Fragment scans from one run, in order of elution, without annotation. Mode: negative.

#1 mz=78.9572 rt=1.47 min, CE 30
63.9607	1
78.9572	100

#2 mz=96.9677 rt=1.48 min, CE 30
78.9572	100
96.9678	18

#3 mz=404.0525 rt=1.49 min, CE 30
78.9571	2
96.9582	100
128.0335	5
143.0447	6
254.0768	3
272.0878	4
306.0756	14
328.0578	5

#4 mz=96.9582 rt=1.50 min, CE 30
78.9572	100
96.9582	31

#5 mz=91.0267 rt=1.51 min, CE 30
50.0582	1
62.9954	1
65.0127	1
73.0160	1
75.9527	1
79.9766	1
89.0111	1
91.0267	100

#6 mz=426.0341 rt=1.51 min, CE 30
78.9572	11
96.9582	9
96.9677	5
128.0334	6
134.0453	6
143.0443	6
158.9236	8
181.0580	5
207.0372	5
238.0793	8
294.0694	9
306.0753	14
328.0571	100
329.0599	8

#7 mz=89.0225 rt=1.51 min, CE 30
60.9913	2
70.0461	2
71.0120	3
87.0069	3
89.0225	100

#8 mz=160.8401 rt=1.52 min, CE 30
59.0120	2
71.0120	1
73.0276	2
85.0275	2
131.0329	2
143.8631	1
160.8403	100

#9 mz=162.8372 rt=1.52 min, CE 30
69.0252	1
79.9554	1
89.0225	4
100.0384	1
119.0480	1
162.8374	100

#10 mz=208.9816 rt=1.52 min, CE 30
74.0229	6
78.9572	24
88.9862	2
89.0225	61
96.9580	31
96.9676	100
118.8979	9
127.8680	3
150.0401	6
180.9562	2
190.9704	3
208.9823	6

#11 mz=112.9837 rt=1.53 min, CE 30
68.9939	100
112.9837	5

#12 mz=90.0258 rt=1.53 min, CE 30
72.0154	3
88.0101	2
90.0259	100

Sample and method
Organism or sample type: Homo sapiens
Strain: RKO
Genotype: SIRT3 knockdown (shSIRT3)
Material: colorectal cancer cells
Method: negative mode, HSS T3 reversed phase
Time: 72 h pyruvate deprivation
Treatment: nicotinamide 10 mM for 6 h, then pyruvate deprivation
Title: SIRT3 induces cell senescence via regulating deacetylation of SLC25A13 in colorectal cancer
